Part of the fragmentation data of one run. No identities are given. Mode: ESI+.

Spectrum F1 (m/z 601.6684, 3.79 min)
133.086|239
144.077|155
166.090|117
177.111|296
188.104|101
210.114|85
221.138|97
251.077|53
277.097|47
375.201|45
599.329|292
599.661|210
599.994|174
601.668|999

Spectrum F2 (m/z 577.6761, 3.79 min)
87.041|66
89.060|396
102.069|148
113.058|59
117.089|82
124.081|76
133.085|999
134.090|74
159.097|60
175.095|48
177.109|337
221.134|81
239.151|78
560.394|71

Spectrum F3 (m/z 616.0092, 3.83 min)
89.059|129
133.084|590
144.077|358
166.089|174
177.111|461
188.102|235
221.138|189
232.129|131
251.075|118
283.181|134
611.321|108
613.994|209
614.342|322
616.011|999

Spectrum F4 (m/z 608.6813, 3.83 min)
89.059|201
133.085|999
134.090|145
144.078|248
174.072|115
177.111|723
199.099|119
221.137|188
239.147|111
309.190|124
330.096|215
349.177|132
358.184|162
435.219|134

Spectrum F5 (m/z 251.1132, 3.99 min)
109.050|20
134.045|438
135.045|29
150.000|38
152.056|53
165.024|166
167.024|51
182.049|999
183.052|80
184.046|47
194.047|56

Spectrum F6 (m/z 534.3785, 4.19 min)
121.066|93
161.134|90
255.211|93
281.226|122
299.237|454
300.238|93
317.245|249
427.323|329
456.349|397
457.347|134
474.356|999
475.361|372
516.362|120
534.378|413

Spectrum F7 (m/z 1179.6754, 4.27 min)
187.147|365
201.164|435
391.298|509
409.306|475
419.292|351
435.289|316
437.304|986
438.309|360
453.301|573
454.305|244
455.315|999
456.322|346
471.308|338
481.293|674

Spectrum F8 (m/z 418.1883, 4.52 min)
119.049|53
130.038|32
130.064|290
184.112|38
191.118|28
229.047|26
243.092|47
243.130|25
244.096|999
245.098|179
275.162|29
289.130|685
290.131|74
339.172|24

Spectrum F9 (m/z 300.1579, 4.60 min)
103.055|120
115.054|75
131.049|54
138.092|64
141.071|654
142.073|149
149.061|61
169.065|999
170.068|106
173.061|52
187.076|130
197.060|236
215.070|186
216.078|43

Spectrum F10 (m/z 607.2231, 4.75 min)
213.086|64
243.130|61
256.097|60
289.160|82
299.134|66
303.200|69
315.049|999
316.054|229
317.138|61
339.221|73
480.247|80
481.133|156
485.237|86
589.308|68

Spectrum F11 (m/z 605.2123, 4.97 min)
126.090|30
255.211|34
273.217|24
315.048|108
316.051|24
406.096|20
480.129|999
481.133|317
482.131|39
605.215|97

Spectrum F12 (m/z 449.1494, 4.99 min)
159.115|97
169.102|85
197.133|89
213.160|118
253.192|73
258.031|76
271.203|83
286.026|999
287.030|217
288.023|216
297.224|72
318.052|180
339.212|72
397.318|75

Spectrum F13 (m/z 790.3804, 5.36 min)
105.071|585
106.072|48
121.064|333
129.052|62
147.065|109
263.098|46
267.124|409
268.131|66
387.181|416
388.181|166
407.227|58
409.161|999
410.163|159
589.201|41

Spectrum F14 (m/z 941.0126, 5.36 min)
102.057|38
129.101|113
187.107|999
188.108|138
209.094|80
242.190|62
298.139|71
300.156|43
316.151|79
343.164|38
409.163|36
410.242|35
499.283|45
720.351|45

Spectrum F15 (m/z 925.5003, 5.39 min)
129.101|143
185.133|95
187.107|999
188.105|49
209.094|88
210.102|73
298.142|173
316.283|48
414.309|53
428.255|58
473.298|55
499.288|120
922.002|108
923.016|85

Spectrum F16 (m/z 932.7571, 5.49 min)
129.103|115
187.107|999
188.113|107
209.092|144
242.186|46
259.096|31
298.139|64
316.144|50
330.140|33
428.246|45
499.285|72
525.190|38
612.374|39
720.366|38

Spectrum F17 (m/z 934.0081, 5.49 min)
86.096|43
129.101|98
130.105|41
187.107|999
188.111|136
209.090|114
242.182|39
298.135|87
316.151|49
410.244|37
428.250|36
499.288|71
612.385|37
720.353|50

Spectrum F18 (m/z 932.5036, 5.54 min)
129.104|168
136.075|54
187.108|999
188.110|118
197.164|41
201.124|84
209.095|76
242.182|45
243.193|46
298.140|122
311.173|49
316.154|53
499.288|52
612.373|40

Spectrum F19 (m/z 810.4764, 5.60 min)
137.134|55
178.087|92
196.096|252
197.104|87
201.166|87
205.196|212
235.165|54
247.172|58
354.120|999
355.120|141
372.129|250
373.133|66
439.358|80
810.480|388

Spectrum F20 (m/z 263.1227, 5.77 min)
77.040|94
98.977|231
105.069|79
112.991|258
124.996|106
131.002|669
146.995|70
149.012|999
158.991|92
161.012|79
167.023|331
189.008|79
197.011|73
203.020|84

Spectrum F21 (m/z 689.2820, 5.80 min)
497.175|36
498.198|30
540.013|21
556.189|29
557.195|26
650.003|24
657.250|125
658.182|24
658.264|217
659.268|134
660.262|51
671.272|127
672.271|65
689.280|999

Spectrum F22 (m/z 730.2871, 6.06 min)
168.096|49
185.961|51
193.090|71
253.197|45
295.121|55
303.121|61
331.153|102
332.144|187
333.099|70
333.147|999
334.151|172
349.158|49
406.180|60
407.189|104

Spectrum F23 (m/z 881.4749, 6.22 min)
331.228|26
427.291|54
428.288|26
437.193|999
438.196|219
439.202|21
445.234|22
445.295|219
446.299|72
447.305|21
448.252|53

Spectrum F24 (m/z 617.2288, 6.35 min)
264.971|209
282.977|244
283.018|207
300.989|413
317.180|384
335.189|138
413.972|92
455.987|85
477.994|119
539.997|158
557.221|82
558.007|113
599.223|77
617.230|999

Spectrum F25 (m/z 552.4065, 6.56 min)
136.110|239
165.090|300
166.093|111
167.071|159
180.102|999
181.108|135
259.181|269
260.181|129
411.333|129
426.271|163
442.367|95
457.312|146
516.384|545
517.386|283

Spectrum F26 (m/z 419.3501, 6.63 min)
147.115|36
201.082|39
242.109|46
255.113|27
256.123|97
270.138|999
271.140|45
282.140|44
284.154|244
300.116|30
328.146|62
342.158|66
343.166|29
344.175|118

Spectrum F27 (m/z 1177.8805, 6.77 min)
339.266|63
357.277|999
358.280|248
359.284|29
375.287|150
376.290|37
785.588|85
786.593|41

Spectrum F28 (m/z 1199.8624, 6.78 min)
415.279|999
416.283|249
417.286|35
433.289|68
807.569|102
808.573|45

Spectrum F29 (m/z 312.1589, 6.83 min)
103.052|38
112.075|40
131.046|87
138.091|33
141.069|754
142.073|86
159.042|36
169.063|999
170.067|116
197.059|273
198.061|79
199.074|166
227.069|288
228.073|54

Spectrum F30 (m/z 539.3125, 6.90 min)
104.107|401
146.980|175
184.071|117
240.098|44
319.194|39
337.205|87
337.272|190
439.214|37
473.195|92
483.246|999
484.253|50
502.326|132
503.330|55
537.302|31

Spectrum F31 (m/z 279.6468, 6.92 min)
104.107|448
112.990|191
118.921|116
124.998|240
136.931|197
149.012|197
162.946|256
172.951|221
180.957|145
184.072|999
190.962|360
198.968|304
216.977|423
228.977|183

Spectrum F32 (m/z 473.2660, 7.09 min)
133.099|100
165.093|277
178.048|179
179.050|124
195.000|319
196.060|120
201.164|126
228.980|154
308.946|309
313.271|994
415.220|148
433.229|999
449.194|336
450.202|120

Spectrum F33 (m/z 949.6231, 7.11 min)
104.105|29
155.071|25
184.072|999
185.072|57
204.085|25
313.270|52
478.320|20
496.337|285
497.341|114
518.316|27

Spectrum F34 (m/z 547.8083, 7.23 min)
125.000|56
184.072|999
185.074|70
339.264|25
492.309|27
532.301|120
533.302|35

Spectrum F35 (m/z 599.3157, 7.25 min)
95.088|38
97.099|31
98.987|23
109.103|20
149.135|20
155.009|142
173.021|31
261.032|38
265.254|76
339.223|25
339.286|999
340.293|250
596.246|22
597.245|21

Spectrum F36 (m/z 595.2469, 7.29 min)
142.999|73
201.006|158
264.968|154
282.975|386
300.991|620
302.989|97
313.200|179
331.216|291
339.287|117
369.222|84
375.025|96
467.187|79
535.215|79
595.240|999

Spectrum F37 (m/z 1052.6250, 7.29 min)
104.106|85
184.071|264
478.326|63
496.336|999
497.339|259
498.342|45

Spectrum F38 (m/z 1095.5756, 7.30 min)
104.106|86
184.072|111
190.996|81
209.009|56
239.235|319
240.239|38
313.270|172
314.274|30
496.337|250
497.340|86
518.321|61
539.284|999
540.287|243
541.288|100

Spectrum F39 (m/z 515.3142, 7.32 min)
104.106|468
105.111|37
146.980|209
184.072|61
198.966|31
216.978|74
240.098|57
313.271|309
415.222|30
449.191|37
459.244|999
460.253|47
478.323|107
479.322|31

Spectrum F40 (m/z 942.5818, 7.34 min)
104.108|168
105.110|31
184.072|665
459.241|23
478.325|86
479.326|46
496.336|999
497.270|25
497.341|276
498.342|60
518.325|28

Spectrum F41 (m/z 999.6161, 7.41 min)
175.146|198
187.146|282
199.146|200
201.161|423
203.178|269
235.131|676
391.297|357
409.307|209
419.289|254
437.302|999
438.305|242
453.289|187
455.309|294
481.291|232

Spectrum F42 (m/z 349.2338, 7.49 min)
81.033|48
98.975|261
102.959|62
116.981|62
133.100|58
134.994|99
187.148|55
206.991|53
306.178|102
307.152|107
347.161|48
349.231|999

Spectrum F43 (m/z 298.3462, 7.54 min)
131.086|10
147.111|8
151.087|8
156.171|14
158.189|161
159.191|16
162.141|9
173.130|10
184.200|13
185.212|10
186.219|239
187.218|13
267.000|9
298.343|999

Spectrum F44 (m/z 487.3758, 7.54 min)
98.983|71
109.103|74
149.096|64
155.011|83
161.135|59
171.063|62
184.075|57
247.216|57
313.274|594
314.281|200
323.191|64
420.188|59
485.318|106
487.372|999

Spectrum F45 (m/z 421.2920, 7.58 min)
107.081|90
109.103|62
126.984|66
149.134|89
159.117|107
164.145|79
173.108|74
173.131|110
175.144|90
184.073|97
187.114|67
201.161|85
340.232|63
421.287|999

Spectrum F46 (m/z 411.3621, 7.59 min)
97.974|38
119.083|45
137.133|44
145.100|45
149.095|999
150.098|65
174.106|72
175.112|308
176.112|55
188.115|36
189.126|658
190.130|119
203.142|110
217.154|45

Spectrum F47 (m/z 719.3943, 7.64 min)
81.073|19
193.123|29
211.130|19
258.019|24
307.222|28
337.263|20
351.158|22
469.196|86
469.278|20
470.209|59
491.256|218
492.261|43
717.445|23
719.392|999

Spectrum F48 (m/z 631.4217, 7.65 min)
184.068|27
317.178|219
318.180|59
319.222|23
335.186|999
336.191|189
337.179|34
353.197|486
354.199|98
358.200|35
367.151|24

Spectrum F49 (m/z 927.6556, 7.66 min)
317.175|307
318.178|56
335.186|999
336.189|193
353.197|702
354.197|110
355.213|53
371.205|118
595.402|280
596.399|131
613.412|172
614.411|45
631.418|98
632.420|66

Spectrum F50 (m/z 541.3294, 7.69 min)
104.107|482
146.980|144
165.092|35
184.072|82
216.975|42
240.100|47
339.225|41
339.287|282
475.207|69
485.260|999
486.266|75
504.342|95
505.351|34
539.321|77

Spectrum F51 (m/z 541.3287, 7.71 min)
104.106|431
146.981|169
161.108|44
184.070|87
228.975|35
240.097|37
339.217|49
339.286|269
441.237|35
475.209|77
485.261|999
486.266|41
504.284|32
504.342|80

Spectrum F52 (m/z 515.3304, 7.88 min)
98.105|23
133.109|27
146.980|23
171.107|28
183.057|28
184.074|37
193.112|29
293.210|30
497.319|419
498.319|130
499.332|45
513.311|30
513.351|50
515.328|999

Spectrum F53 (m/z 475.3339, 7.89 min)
85.025|97
104.102|124
132.098|109
135.114|80
137.096|84
149.095|96
151.075|139
164.082|191
165.090|999
189.085|95
203.104|171
205.123|214
313.273|117
460.348|152

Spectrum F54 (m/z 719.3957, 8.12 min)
97.029|47
184.042|41
257.073|68
311.255|50
321.125|42
335.259|45
363.152|46
379.260|47
419.285|56
441.172|358
442.171|94
491.275|46
519.297|170
719.394|999

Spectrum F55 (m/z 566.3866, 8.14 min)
151.073|41
165.090|999
166.094|144
177.085|21
191.107|36
205.122|61
426.343|39
427.355|151
428.364|37

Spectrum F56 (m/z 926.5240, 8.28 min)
171.111|214
274.085|198
313.194|211
313.221|163
371.135|962
372.143|176
456.225|384
484.223|999
485.227|267
597.306|559
598.302|221
668.340|391
739.387|248
740.387|211

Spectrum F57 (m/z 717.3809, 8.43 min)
95.090|37
121.101|40
145.049|38
149.134|38
189.158|47
217.188|40
323.273|69
359.290|94
467.191|200
491.205|52
491.263|334
492.266|57
715.423|52
717.382|999

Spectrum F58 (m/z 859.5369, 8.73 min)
99.022|14
104.108|29
133.102|10
304.090|12
325.160|10
337.274|13
361.271|18
437.188|12
506.343|12
524.373|16
541.290|11
562.320|10
668.401|10
859.537|999

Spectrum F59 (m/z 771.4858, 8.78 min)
123.040|7
133.085|14
248.207|9
313.269|7
336.170|9
337.277|14
349.225|8
351.250|95
352.206|9
352.254|20
353.246|7
369.271|9
463.236|7
771.485|999

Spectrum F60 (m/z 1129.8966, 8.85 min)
149.133|26
163.148|26
177.164|26
195.138|36
209.154|29
223.170|29
249.185|29
263.200|28
323.272|51
341.283|142
342.286|35
359.294|999
360.297|252
361.300|29

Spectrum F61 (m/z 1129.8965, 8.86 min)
149.132|28
177.163|26
195.138|36
209.153|29
223.169|29
245.227|28
249.184|31
263.200|31
323.273|49
341.283|144
342.287|37
359.293|999
360.297|246
361.301|30

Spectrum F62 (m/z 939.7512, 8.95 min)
339.220|177
340.223|33
357.231|544
358.233|106
375.241|129
376.244|24
639.486|999
640.490|365
641.493|79

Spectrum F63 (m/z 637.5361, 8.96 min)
321.212|43
323.255|461
324.259|69
337.270|999
338.274|212
339.220|264
339.277|20
340.221|41
357.231|293
358.235|45
375.241|71

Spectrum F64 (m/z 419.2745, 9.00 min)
108.043|55
121.098|62
133.103|51
136.008|55
136.040|279
137.044|68
152.031|111
176.085|47
177.091|79
250.107|48
339.223|124
399.337|51
400.284|53
419.277|999

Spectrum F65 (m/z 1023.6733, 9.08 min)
155.074|38
173.084|34
236.092|39
323.271|120
324.279|42
341.284|171
342.286|74
494.243|36
494.326|999
495.280|38
495.332|281
496.333|96
512.339|576
513.340|187

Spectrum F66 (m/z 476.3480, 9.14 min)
137.097|42
164.084|117
165.091|999
166.096|99
177.089|26
203.107|28
205.123|67
440.328|104
441.338|27
458.339|93
459.342|28

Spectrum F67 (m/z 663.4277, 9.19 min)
121.065|28
227.126|23
306.270|26
325.163|23
333.198|39
334.194|34
349.221|23
449.256|36
494.478|22
605.419|70
606.415|28
622.024|37
661.426|31
663.430|999

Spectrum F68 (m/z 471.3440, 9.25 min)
133.106|161
134.062|86
134.981|79
135.114|78
160.038|99
177.165|93
178.051|409
179.057|128
196.060|611
197.062|90
271.204|77
321.277|218
449.254|84
471.349|999

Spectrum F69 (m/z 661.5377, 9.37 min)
321.241|999
322.244|202
323.251|28
355.215|35
363.290|163
364.292|43

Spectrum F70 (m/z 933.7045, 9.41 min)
337.206|63
355.216|272
356.219|48
373.227|86
635.458|999
636.461|368
637.464|73

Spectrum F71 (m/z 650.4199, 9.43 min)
215.059|160
271.085|106
332.144|105
334.159|143
350.154|255
352.173|94
353.179|155
355.179|83
370.191|183
371.189|999
372.193|204
373.190|309
384.161|86
650.423|83

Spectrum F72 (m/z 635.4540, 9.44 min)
184.074|121
321.243|200
322.245|46
337.162|25
337.208|240
337.275|30
338.213|54
355.216|999
356.219|219
357.221|25
373.227|276
374.232|62
378.232|30
635.455|130

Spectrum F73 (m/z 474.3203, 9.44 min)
132.045|34
134.060|100
153.044|51
160.041|136
165.092|22
178.050|570
179.053|43
196.061|999
197.064|82
355.215|25

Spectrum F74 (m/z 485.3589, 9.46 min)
89.059|21
129.994|20
135.113|22
321.279|313
322.281|122
337.208|22
355.213|147
356.223|26
373.231|41
374.228|27
454.210|27
482.365|22
483.245|26
485.362|999

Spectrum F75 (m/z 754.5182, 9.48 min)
184.074|141
313.278|40
321.242|45
355.216|28
371.206|22
438.255|65
439.256|25
456.209|47
456.273|999
457.276|307
458.283|57
461.260|41
538.359|23
752.499|38

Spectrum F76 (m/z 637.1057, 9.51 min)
184.074|590
231.093|93
321.239|285
322.250|63
337.206|267
338.206|72
355.214|999
356.222|337
373.229|254
374.230|49
565.252|81
634.427|54
635.463|82
637.109|240

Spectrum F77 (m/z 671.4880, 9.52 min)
125.021|79
321.241|211
322.244|27
355.219|21
373.160|22
373.234|999
374.238|215
375.244|33
668.413|27

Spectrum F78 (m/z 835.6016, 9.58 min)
165.096|35
184.075|72
231.117|21
352.165|22
373.235|68
374.243|31
483.350|41
484.351|139
485.362|999
486.363|233
487.365|55
537.307|28
833.510|23
833.577|21

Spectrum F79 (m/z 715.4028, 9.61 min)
121.099|33
171.115|36
247.132|48
306.281|36
351.180|35
377.258|28
378.271|66
465.208|136
466.202|62
491.204|28
491.255|211
492.264|92
713.471|28
715.406|999

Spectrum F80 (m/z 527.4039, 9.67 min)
95.084|112
98.976|361
116.986|90
121.101|50
159.116|57
184.076|68
189.124|999
198.127|851
321.277|76
335.228|135
358.262|391
358.764|238
377.238|491
378.238|88

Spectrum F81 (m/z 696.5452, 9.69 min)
98.976|22
189.122|210
198.127|208
358.264|695
358.765|308
359.267|95
359.764|20
361.271|999
362.274|99
377.237|104
378.242|21

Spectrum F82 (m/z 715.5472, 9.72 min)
361.272|609
362.274|140
366.260|24
377.266|999
378.270|219
379.273|24
395.206|30

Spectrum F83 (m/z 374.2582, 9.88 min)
95.090|58
109.101|88
131.001|176
133.101|40
149.012|179
167.022|100
263.237|40
319.194|368
320.195|59
337.204|999
338.207|173
339.205|81
355.215|82
360.215|40

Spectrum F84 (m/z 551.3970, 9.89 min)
130.999|185
149.012|152
167.026|140
197.120|133
223.049|63
245.227|61
263.233|97
319.192|244
337.205|999
337.276|94
338.207|144
355.221|67
374.259|62
393.231|94

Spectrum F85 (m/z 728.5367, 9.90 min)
149.012|60
197.119|43
206.127|42
263.234|78
319.194|101
337.205|309
337.272|51
338.208|58
374.259|402
374.763|263
375.260|41
377.266|999
378.268|73
393.232|90

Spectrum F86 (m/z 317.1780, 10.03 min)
95.086|66
107.083|45
109.101|103
141.021|46
146.996|107
187.110|96
207.061|64
231.092|90
245.103|59
267.122|53
279.125|85
285.147|58
297.144|55
317.178|999

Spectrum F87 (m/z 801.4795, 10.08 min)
97.027|25
139.081|36
184.071|40
260.121|26
333.200|59
362.284|33
443.246|36
449.260|27
461.255|46
491.258|156
551.283|45
552.302|31
799.578|33
801.476|999

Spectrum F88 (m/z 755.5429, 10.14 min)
125.023|33
184.073|227
375.250|999
376.253|245
377.256|44
403.206|21
403.279|387
404.289|56
592.432|86
593.428|28

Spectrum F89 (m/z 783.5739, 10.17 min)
184.073|196
343.259|29
399.251|27
403.281|999
404.284|248
405.287|25

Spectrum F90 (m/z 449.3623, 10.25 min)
135.081|50
151.076|999
152.081|89
164.083|78
177.092|243
178.095|66
189.090|140
191.108|583
192.111|85
203.106|49
205.123|166
217.123|95
221.114|36
231.133|38

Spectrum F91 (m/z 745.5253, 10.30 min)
125.021|47
149.132|21
262.178|35
333.234|22
375.251|999
376.254|298
377.257|29
391.291|20
393.261|260
394.260|82
403.287|68

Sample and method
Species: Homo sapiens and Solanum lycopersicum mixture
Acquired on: maXis
Preparation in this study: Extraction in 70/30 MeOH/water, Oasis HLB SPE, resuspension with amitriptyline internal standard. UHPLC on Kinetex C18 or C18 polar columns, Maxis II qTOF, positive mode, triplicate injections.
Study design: Benchmark dataset of defined mixtures of four extracts (NIST human serum, two human fecal samples, tomato seedling) at different ratios, run in triplicate. Three chromatographic conditions were run on a qTOF to test ordination methods.
Material: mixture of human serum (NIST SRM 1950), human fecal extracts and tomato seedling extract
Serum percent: 25
Extract: 70/30 methanol/water, SPE Oasis HLB
Study: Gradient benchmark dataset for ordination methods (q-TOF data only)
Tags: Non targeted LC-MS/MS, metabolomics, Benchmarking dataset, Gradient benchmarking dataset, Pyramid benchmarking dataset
